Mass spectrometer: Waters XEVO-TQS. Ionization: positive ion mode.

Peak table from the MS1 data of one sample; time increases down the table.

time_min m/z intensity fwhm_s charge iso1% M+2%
20.15 310.004 3.1e6 22 - - -
20.15 151.712 2.9e6 22 - - -
20.20 117.915 3.8e6 38 - - -
20.20 364.219 3.7e6 82 - - -
20.20 149.279 3.5e6 70 - - -
20.20 165.089 3.5e6 41 - - -
20.20 151.904 3.3e6 44 - - -
20.20 294.834 3.3e6 38 - - -
20.20 118.171 3.3e6 19 - - -
20.20 206.887 3.2e6 28 - - -
20.20 152.672 3.0e6 28 - - -
20.25 274.544 6.2e6 221 - - -
20.25 170.850 4.8e6 95 - - -
20.25 164.961 4.2e6 73 - - -
20.25 153.760 4.1e6 111 - - -
20.25 313.141 4.0e6 60 - - -
20.25 305.076 3.9e6 54 - - -
20.25 304.691 3.9e6 82 - - -
20.25 312.949 3.7e6 22 - - -
20.25 346.553 3.6e6 22 - - -
20.25 153.696 3.5e6 44 - - -
20.25 179.043 3.5e6 70 - - -
20.25 194.789 3.5e6 98 - - -
20.25 195.109 3.4e6 22 - - -
20.25 206.759 3.3e6 22 - - -
20.25 192.805 3.2e6 22 - - -
20.25 152.928 3.1e6 70 - - -
20.25 207.143 2.8e6 19 - - -
20.30 168.034 4.6e6 85 - - -
20.30 138.782 4.6e6 95 - - -
20.30 154.080 4.5e6 44 - - -
20.30 242.795 4.3e6 89 - - -
20.30 294.898 4.0e6 28 - - -
20.30 191.141 4.0e6 111 - - -
20.30 185.188 3.7e6 54 - - -
20.30 166.626 3.6e6 47 - - -
20.30 200.102 3.2e6 38 - - -
20.30 275.760 3.2e6 13 - - -
20.30 358.778 3.2e6 16 - - -
20.30 210.855 3.2e6 25 - - -
